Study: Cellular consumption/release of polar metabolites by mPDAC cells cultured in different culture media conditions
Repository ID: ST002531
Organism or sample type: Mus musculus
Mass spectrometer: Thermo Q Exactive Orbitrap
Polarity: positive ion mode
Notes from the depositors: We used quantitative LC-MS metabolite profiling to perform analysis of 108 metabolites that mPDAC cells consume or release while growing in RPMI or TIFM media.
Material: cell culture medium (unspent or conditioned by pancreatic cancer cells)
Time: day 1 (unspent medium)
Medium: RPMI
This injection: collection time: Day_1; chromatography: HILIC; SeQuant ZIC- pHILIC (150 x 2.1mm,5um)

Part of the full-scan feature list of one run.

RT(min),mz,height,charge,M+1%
14.11,266.135,1.1e5,-,-
14.11,340.191,8.7e4,-,-
14.11,250.052,7.3e4,-,-
14.11,197.097,6.5e4,-,-
14.11,865.312,6.2e4,-,-
14.11,154.130,6.1e4,-,-
14.11,192.081,5.2e4,-,-
14.11,236.074,5.1e4,-,-
14.11,122.081,4.6e4,-,-
14.11,228.233,4.6e4,-,-
14.13,84.081,6.2e5,-,-
14.13,363.047,9.5e4,-,-
14.13,191.103,7.1e4,-,-
14.13,469.016,6.2e4,-,-
14.13,405.200,5.3e4,-,-
14.13,164.137,5.0e4,-,-
14.13,167.716,4.7e4,-,-
14.15,147.108,2.8e5,-,-
14.15,262.144,1.0e5,-,-
14.15,147.125,8.3e4,-,-
14.15,212.087,7.9e4,-,-
14.15,147.088,5.6e4,-,-
14.15,129.076,5.1e4,-,-
14.15,102.092,4.3e4,-,-
14.17,147.132,1.1e5,-,-
14.17,188.129,7.7e4,-,-
14.17,131.083,6.0e4,-,-
14.17,266.080,5.2e4,-,-
14.17,340.349,4.6e4,-,-
14.19,215.103,5.3e4,-,-
14.21,297.961,6.4e4,-,-
14.23,155.082,4.5e4,-,-
14.25,70.065,6.9e4,-,-
14.25,374.904,5.4e4,-,-
14.27,638.296,5.6e4,-,-
14.31,418.894,6.1e4,-,-
14.33,322.911,8.6e4,-,-
14.35,74.024,7.3e4,-,-
14.35,131.163,6.5e4,-,-
14.35,147.081,4.7e4,-,-
14.37,73.064,6.2e4,-,-
14.39,290.270,1.7e5,-,-
14.39,74.024,9.9e4,-,-
14.39,246.243,9.4e4,-,-
14.41,85.229,7.7e4,-,-
14.41,130.107,7.6e4,-,-
14.43,160.181,1.1e5,-,-
14.43,98.842,8.4e4,-,-
14.45,175.136,3.6e5,-,-
14.45,159.575,3.1e5,-,-
14.45,159.517,1.7e5,-,-
14.45,165.624,1.2e5,-,-
14.45,73.063,1.2e5,-,-
14.47,175.092,4.7e5,-,-
14.47,253.097,3.1e5,-,-
14.47,181.117,2.0e5,-,-
14.47,181.163,1.6e5,-,-
14.49,181.147,5.0e5,-,-
14.49,90.091,1.7e5,-,-
14.49,301.951,1.5e5,-,-
14.49,138.040,1.5e5,-,-
14.49,74.024,1.4e5,-,-
14.49,123.885,9.4e4,-,-
14.51,138.060,1.9e5,-,-
14.51,155.107,1.3e5,-,-
14.53,74.079,2.1e5,-,-
14.53,115.986,1.7e5,-,-
14.53,798.837,1.7e5,-,-
14.53,115.617,1.6e5,-,-
14.53,463.702,1.5e5,-,-
14.53,130.864,1.5e5,-,-
14.53,88.810,1.3e5,-,-
14.55,175.179,3.4e5,-,-
14.55,175.084,3.3e5,-,-
14.55,164.067,2.1e5,-,-
14.55,232.649,1.7e5,-,-
14.55,125.920,1.6e5,-,-
14.57,175.137,6.2e5,-,-
14.57,164.113,5.5e5,-,-
14.57,638.334,4.0e5,-,-
14.57,865.306,3.4e5,-,-
14.57,335.116,3.4e5,-,-
14.57,553.975,3.2e5,-,-
14.57,159.518,3.0e5,-,-
14.57,162.562,2.3e5,-,-
14.57,261.098,2.2e5,-,-
14.57,245.197,2.2e5,-,-
14.57,74.250,1.8e5,-,-
14.57,94.785,1.8e5,-,-
14.57,224.333,1.7e5,-,-
14.57,152.033,1.6e5,-,-
14.57,903.644,1.6e5,-,-
14.57,98.808,1.6e5,-,-
14.57,73.610,1.4e5,-,-
14.57,133.820,1.4e5,-,-
14.57,85.215,1.3e5,-,-
14.59,73.064,3.4e5,-,-
14.59,753.778,3.0e5,-,-
14.59,294.446,2.6e5,-,-
14.59,85.216,2.3e5,-,-
14.59,216.327,2.2e5,-,-
14.59,138.055,2.2e5,-,-
14.59,341.046,2.1e5,-,-
14.59,271.361,1.9e5,-,-
14.59,237.907,1.9e5,-,-
14.59,85.207,1.9e5,-,-
14.59,74.229,1.9e5,-,-
14.59,98.002,1.7e5,-,-
14.59,155.739,1.6e5,-,-
14.61,638.324,5.6e5,-,-
14.61,219.109,4.9e5,-,-
14.61,545.326,3.0e5,-,-
14.61,662.497,2.9e5,-,-
14.61,159.637,2.9e5,-,-
14.61,350.419,2.6e5,-,-
14.61,384.583,2.5e5,-,-
14.61,168.776,2.4e5,-,-
14.61,179.133,2.3e5,-,-
14.61,221.040,2.3e5,-,-
14.61,437.020,2.1e5,-,-
14.61,165.626,2.0e5,-,-
14.61,98.836,1.9e5,-,-
14.61,152.945,1.9e5,-,-
14.61,108.151,1.9e5,-,-
14.61,119.962,1.8e5,-,-
14.61,541.364,1.8e5,-,-
14.61,320.607,1.7e5,-,-
14.61,106.000,1.5e5,-,-
14.61,81.207,1.5e5,-,-
14.61,109.809,1.4e5,-,-
14.61,98.816,1.2e5,-,-
14.63,377.233,3.4e5,-,-
14.63,158.611,2.4e5,-,-
14.63,523.343,2.3e5,-,-
14.63,133.073,2.1e5,-,-
14.63,169.395,2.1e5,-,-
14.63,287.219,2.1e5,-,-
14.63,360.176,2.1e5,-,-
14.63,104.427,2.0e5,-,-
14.63,506.433,1.9e5,-,-
14.63,85.261,1.9e5,-,-
14.63,312.403,1.7e5,-,-
14.63,97.533,1.7e5,-,-
14.63,99.431,1.7e5,-,-
14.63,88.810,1.6e5,-,-
14.63,74.236,1.5e5,-,-
14.63,214.100,1.5e5,-,-
14.63,78.099,1.5e5,-,-
14.63,74.239,1.5e5,-,-
14.63,116.119,1.4e5,-,-
14.63,80.150,1.4e5,-,-
14.63,98.847,1.3e5,-,-
14.65,157.109,3.7e5,-,-
14.65,74.024,2.5e5,-,-
14.65,98.845,2.4e5,-,-
14.65,85.231,2.3e5,-,-
14.65,188.445,2.3e5,-,-
14.65,173.116,2.0e5,-,-
14.65,395.818,2.0e5,-,-
14.65,74.220,1.8e5,-,-
14.65,102.889,1.8e5,-,-
14.65,86.420,1.7e5,-,-
14.65,85.225,1.7e5,-,-
14.65,85.203,1.7e5,-,-
14.65,98.952,1.7e5,-,-
14.65,121.901,1.6e5,-,-
14.65,87.603,1.6e5,-,-
14.65,115.977,1.5e5,-,-
14.65,150.225,1.5e5,-,-
14.65,74.852,1.5e5,-,-
14.65,90.458,1.4e5,-,-
14.65,81.562,1.3e5,-,-
14.67,135.115,4.8e5,-,-
14.67,159.521,3.1e5,-,-
14.67,469.812,2.4e5,-,-
14.67,72.399,1.9e5,-,-
14.67,301.948,1.9e5,-,-
14.67,146.713,1.7e5,-,-
14.67,138.038,1.6e5,-,-
14.67,121.251,1.6e5,-,-
14.67,113.827,1.3e5,-,-
14.69,219.083,6.3e5,-,-
14.69,183.144,6.3e5,-,-
14.69,188.513,2.5e5,-,-
14.69,92.482,2.4e5,-,-
14.69,119.328,2.3e5,-,-
14.69,256.783,2.2e5,-,-
14.69,115.990,1.9e5,-,-
14.69,88.803,1.9e5,-,-
14.69,74.224,1.8e5,-,-
14.69,113.241,1.8e5,-,-
14.69,232.648,1.8e5,-,-
14.69,93.018,1.7e5,-,-
14.69,85.237,1.7e5,-,-
14.69,111.505,1.5e5,-,-
14.69,98.828,1.5e5,-,-
14.69,75.486,1.5e5,-,-
14.69,79.115,1.3e5,-,-
14.69,84.881,1.3e5,-,-
14.71,662.509,3.8e5,-,-
